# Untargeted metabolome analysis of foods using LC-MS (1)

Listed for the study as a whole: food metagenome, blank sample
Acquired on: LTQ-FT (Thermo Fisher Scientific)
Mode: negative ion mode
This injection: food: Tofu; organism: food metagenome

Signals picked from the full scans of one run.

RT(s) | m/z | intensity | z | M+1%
2709 | 547.241 | 1.9e4 | 1 | 32
2709 | 417.214 | 1.6e4 | - | -
2711 | 463.090 | 4.5e4 | 1 | 20
2711 | 873.323 | 4.0e4 | 1 | 46
2711 | 1083.231 | 2.8e4 | 1 | 46
2711 | 690.587 | 2.4e4 | - | -
2711 | 253.048 | 1.5e4 | - | -
2713 | 538.086 | 3.3e4 | - | -
2713 | 895.330 | 3.0e4 | 1 | 36
2713 | 965.206 | 2.7e4 | 1 | 55
2713 | 613.856 | 2.5e4 | - | -
2713 | 1025.202 | 2.4e4 | - | -
2713 | 393.214 | 1.9e4 | - | -
2713 | 1041.177 | 1.8e4 | - | -
2713 | 637.144 | 1.7e4 | - | -
2715 | 805.214 | 2.9e4 | 1 | 48
2715 | 1004.341 | 2.0e4 | 1 | 26
2717 | 547.112 | 7.7e4 | 1 | 25
2717 | 1003.723 | 6.0e4 | 1 | 27
2717 | 200.649 | 5.1e4 | - | -
2717 | 569.228 | 3.7e4 | 1 | 27
2717 | 295.062 | 3.3e4 | 1 | 20
2717 | 964.837 | 3.3e4 | - | -
2717 | 562.076 | 2.6e4 | - | -
2717 | 967.432 | 2.6e4 | - | -
2717 | 789.224 | 2.5e4 | - | -
2717 | 200.850 | 2.3e4 | - | -
2717 | 1002.213 | 2.0e4 | - | -
2717 | 837.251 | 1.6e4 | 1 | 41
2717 | 1125.887 | 1.6e4 | - | -
2719 | 821.210 | 7.1e4 | 1 | 41
2719 | 1019.312 | 6.3e4 | 1 | 33
2719 | 564.101 | 5.2e4 | - | -
2719 | 1003.273 | 4.5e4 | 1 | 45
2719 | 1003.286 | 4.0e4 | 1 | 43
2719 | 539.080 | 3.9e4 | - | -
2719 | 1004.148 | 3.5e4 | 1 | 34
2719 | 962.255 | 3.0e4 | - | -
2719 | 1003.123 | 3.0e4 | 1 | 58
2719 | 457.107 | 2.7e4 | 1 | 27
2719 | 517.720 | 2.7e4 | - | -
2719 | 519.215 | 2.6e4 | 1 | 29
2719 | 747.094 | 2.4e4 | - | -
2719 | 675.756 | 2.3e4 | - | -
2719 | 599.074 | 2.3e4 | 1 | 28
2719 | 677.028 | 2.3e4 | - | -
2719 | 1120.625 | 2.3e4 | - | -
2719 | 1004.271 | 2.2e4 | 1 | 36
2719 | 1003.098 | 2.2e4 | 1 | 54
2719 | 1127.652 | 2.1e4 | - | -
2719 | 1124.128 | 2.1e4 | - | -
2719 | 1003.085 | 1.9e4 | 1 | 53
2719 | 915.241 | 1.9e4 | 1 | 38
2719 | 505.127 | 1.8e4 | - | -
2719 | 1381.115 | 1.7e4 | - | -
2719 | 768.172 | 1.6e4 | - | -
2722 | 1018.229 | 4.0e4 | 2 | 102
2722 | 671.222 | 3.6e4 | 1 | 34
2722 | 690.574 | 3.3e4 | - | -
2722 | 1049.321 | 3.2e4 | 1 | 53
2722 | 613.845 | 3.1e4 | - | -
2722 | 552.462 | 2.1e4 | - | -
2722 | 1033.168 | 2.0e4 | - | -
2722 | 394.618 | 1.7e4 | - | -
2722 | 424.972 | 1.6e4 | - | -
2724 | 767.169 | 4.4e4 | 2 | 101
2724 | 1284.293 | 3.6e4 | 2 | 134
2724 | 547.205 | 2.3e4 | - | -
2724 | 921.309 | 1.7e4 | 1 | 34
2724 | 1103.146 | 1.7e4 | - | -
2726 | 1091.367 | 9.5e4 | 1 | 48
2726 | 601.031 | 4.6e4 | - | -
2726 | 989.243 | 3.3e4 | 1 | 52
2726 | 731.234 | 3.0e4 | 1 | 53
2726 | 613.867 | 2.1e4 | - | -
2726 | 789.255 | 1.7e4 | - | -
2726 | 782.173 | 1.7e4 | 2 | 57
2728 | 1021.231 | 8.0e4 | 1 | 46
2728 | 567.093 | 4.8e4 | 1 | 25
2728 | 268.038 | 3.1e4 | - | -
2728 | 993.424 | 2.9e4 | 1 | 53
2728 | 1021.302 | 2.7e4 | 1 | 48
2728 | 577.122 | 2.3e4 | 1 | 34
2728 | 631.041 | 1.8e4 | - | -
2731 | 1097.245 | 8.9e4 | 1 | 49
2731 | 519.116 | 7.9e4 | 1 | 20
2731 | 1127.255 | 5.0e4 | 1 | 53
2731 | 553.194 | 3.6e4 | 1 | 29
2731 | 545.262 | 3.5e4 | 1 | 27
2731 | 1051.240 | 3.4e4 | 1 | 41
2731 | 1121.376 | 3.2e4 | 1 | 75
2731 | 1051.313 | 2.9e4 | 1 | 62
2731 | 475.126 | 2.0e4 | 1 | 24
2733 | 594.112 | 1.9e4 | 1 | 40
2735 | 1197.408 | 9.4e4 | 1 | 58
2735 | 581.116 | 4.3e4 | 1 | 22
2735 | 519.188 | 2.6e4 | 1 | 22
2735 | 627.231 | 1.8e4 | 1 | 36
2737 | 597.147 | 2.8e4 | 1 | 25
2737 | 859.363 | 2.8e4 | 1 | 41
